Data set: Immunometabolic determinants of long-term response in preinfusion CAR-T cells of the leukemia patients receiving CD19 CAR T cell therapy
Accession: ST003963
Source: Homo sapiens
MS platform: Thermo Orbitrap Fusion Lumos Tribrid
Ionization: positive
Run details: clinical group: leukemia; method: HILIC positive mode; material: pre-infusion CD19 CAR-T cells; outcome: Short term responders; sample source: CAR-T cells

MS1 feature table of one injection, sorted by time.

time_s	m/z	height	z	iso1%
362	269.0123	3.6e5	-	-
362	158.0125	2.8e5	-	-
362	422.1957	2.6e5	-	-
362	158.1539	1.5e5	-	-
362	106.0732	1.4e5	-	-
362	122.0962	7.0e5	-	-
362	122.0810	6.8e5	1	9
362	83.0603	6.2e5	-	-
362	189.0717	4.5e5	-	-
362	393.1011	3.7e5	-	-
362	228.0198	3.6e5	-	-
362	408.1799	2.7e5	-	-
362	188.0707	2.3e5	-	-
362	537.2016	1.6e5	-	-
363	389.0918	3.4e5	-	-
363	336.0491	3.0e5	1	20
363	191.0897	2.0e5	-	-
363	457.0767	1.6e5	-	-
363	391.0875	1.3e5	-	-
363	431.1408	1.2e5	-	-
364	108.0524	7.9e5	1	8
364	337.1428	4.1e5	-	-
364	411.0739	3.7e5	1	16
364	145.0842	3.3e5	1	17
364	265.0577	3.0e5	-	-
364	205.0971	2.2e5	-	-
364	581.1651	1.9e5	-	-
364	247.0939	1.7e5	-	-
364	333.0794	1.6e5	-	-
364	285.0260	1.5e5	-	-
364	91.0542	1.5e5	-	-
364	364.1422	1.1e5	-	-
364	245.0668	1.1e5	-	-
364	103.0542	9.5e4	-	-
364	599.2357	8.6e4	-	-
364	200.0611	8.4e4	-	-
364	371.1190	6.8e5	1	18
364	399.1180	5.8e5	1	20
364	252.0197	5.2e5	1	11
364	168.0863	5.0e5	-	-
364	481.1211	2.4e5	-	-
364	351.0153	2.1e5	-	-
364	120.0763	2.1e5	-	-
364	310.9791	1.5e5	-	-
364	249.0802	1.3e5	-	-
364	358.0310	1.2e5	-	-
364	271.0093	1.1e5	-	-
364	149.0790	1.0e5	-	-
364	521.2237	8.7e4	-	-
365	122.0811	8.1e5	-	-
365	132.1018	8.1e5	-	-
365	92.0575	5.3e5	-	-
365	225.2163	1.9e5	-	-
365	528.1983	1.4e5	-	-
365	229.0039	1.4e5	-	-
365	94.0731	1.3e5	-	-
365	231.0841	1.3e5	-	-
365	171.1126	1.2e5	-	-
365	158.1176	1.2e5	-	-
365	394.1036	1.2e5	-	-
365	684.2025	1.1e5	-	-
365	144.9823	1.1e5	-	-
365	202.0887	1.0e5	-	-
365	305.0125	9.8e4	-	-
365	515.0351	9.7e4	-	-
365	396.9791	8.8e4	-	-
365	372.9792	8.1e4	-	-
365	167.0831	7.2e5	-	-
365	178.2834	2.6e5	-	-
365	293.0567	2.3e5	-	-
365	122.0680	1.7e5	-	-
365	350.9715	1.4e5	-	-
365	587.1827	8.4e4	-	-
366	430.1618	6.4e5	1	25
366	283.0306	3.9e5	1	17
366	306.0812	3.9e5	-	-
366	121.1575	2.0e5	-	-
366	200.0231	1.9e5	-	-
366	363.0900	1.5e5	-	-
366	599.1382	8.5e4	-	-
366	554.9054	8.3e4	-	-
366	130.1590	8.6e5	-	-
366	131.1178	7.5e5	-	-
366	287.0398	3.0e5	-	-
366	152.0567	1.5e5	-	-
366	167.1545	1.3e5	-	-
366	199.9992	1.0e5	-	-
366	409.1833	1.0e5	-	-
366	210.0502	1.0e5	-	-
367	140.0018	8.6e5	-	-
367	139.9878	2.4e5	-	-
367	165.0511	1.9e5	-	-
367	475.1037	9.7e4	-	-
367	369.0425	9.5e4	-	-
367	310.1146	9.1e4	-	-
367	175.9852	8.8e4	-	-
368	180.9785	1.8e5	-	-
368	157.9746	1.7e5	-	-
368	537.8789	1.5e5	-	-
368	329.0053	1.4e5	-	-
368	87.0440	1.2e5	-	-
368	137.0709	9.2e4	-	-
368	87.0552	4.7e5	-	-
368	166.1570	3.6e5	-	-
368	176.1394	3.5e5	-	-
368	168.1597	1.3e5	-	-
368	142.9481	1.1e5	-	-
369	181.0285	7.2e5	-	-
369	105.0658	5.6e5	-	-
369	189.0305	4.5e5	-	-
369	200.9967	3.9e5	-	-
369	80.1309	2.6e5	-	-
369	100.0756	2.2e5	-	-
369	187.1441	2.1e5	-	-
369	284.0990	1.9e5	-	-
369	139.0501	1.5e5	-	-
369	326.9710	1.1e5	-	-
369	175.0012	1.1e5	-	-
369	141.9833	8.5e4	-	-
369	122.0963	9.1e5	-	-
369	83.0603	7.2e5	1	7
369	97.0759	5.3e5	-	-
369	189.1450	5.1e5	1	8
369	211.0124	4.0e5	-	-
369	162.9070	3.2e5	-	-
369	96.0443	3.1e5	-	-
369	169.1669	9.9e4	-	-
369	163.1329	9.0e4	-	-
369	384.9294	8.6e4	-	-
371	115.0865	7.1e5	-	-
371	90.0913	3.3e5	-	-
371	95.0603	3.3e5	-	-
371	538.1636	2.0e5	-	-
371	72.0443	9.7e4	-	-
371	102.0549	8.5e4	-	-
371	87.0916	4.4e5	-	-
371	111.0552	2.2e5	-	-
371	333.9729	1.4e5	-	-
371	371.1013	9.5e4	-	-
371	332.0953	9.3e4	-	-
372	218.1387	8.0e5	-	-
372	211.1269	1.9e5	-	-
373	80.9478	5.2e5	-	-
373	82.9448	1.8e5	-	-
373	223.8842	8.8e4	-	-
373	219.1421	8.8e4	-	-
374	220.9096	1.1e5	-	-
374	75.0553	8.7e4	-	-
374	198.8622	8.6e4	-	-
374	196.8652	8.8e4	-	-
375	244.9541	1.9e5	-	-
375	164.9300	1.4e5	-	-
375	262.9815	1.1e5	-	-
375	154.1339	1.0e5	-	-
375	144.1020	8.9e4	-	-
375	222.9066	8.5e4	-	-
376	268.9985	8.2e5	-	-
376	133.9824	3.8e5	-	-
376	107.9668	2.5e5	-	-
376	176.0658	2.0e5	-	-
376	271.0081	1.7e5	-	-
376	246.9635	5.7e5	-	-
376	248.9605	2.2e5	-	-
376	304.9223	1.8e5	-	-
376	331.9412	1.6e5	-	-
377	273.9824	3.8e5	-	-
377	412.9792	3.7e5	-	-
377	328.9228	2.1e5	-	-
377	224.9816	2.1e5	-	-
377	439.9979	1.8e5	-	-
377	299.9983	1.6e5	-	-
377	477.0718	1.5e5	-	-
377	414.9762	1.2e5	-	-
377	578.9945	1.1e5	-	-
377	308.9638	1.1e5	-	-
377	204.9787	1.1e5	-	-
377	278.0162	1.0e5	-	-
377	354.0143	8.9e4	-	-
377	275.1102	8.3e4	-	-
377	470.9374	8.1e4	-	-
378	521.0358	6.2e5	-	-
378	499.0539	5.1e5	-	-
378	88.0505	4.2e5	-	-
378	252.0005	1.9e5	-	-
378	349.0124	1.6e5	-	-
378	370.9943	1.4e5	-	-
378	182.9969	1.4e5	-	-
378	332.0322	1.1e5	-	-
378	288.9302	1.0e5	-	-
378	266.1728	9.8e4	-	-
378	472.9337	9.8e4	-	-
378	665.0694	9.6e4	-	-
378	327.0308	8.1e4	-	-
378	97.0760	4.8e5	-	-
378	324.1838	2.0e5	-	-
378	166.0166	1.4e5	-	-
378	111.0164	1.0e5	-	-
379	125.1073	3.8e5	-	-
379	529.0801	3.0e5	-	-
379	551.0623	2.4e5	-	-
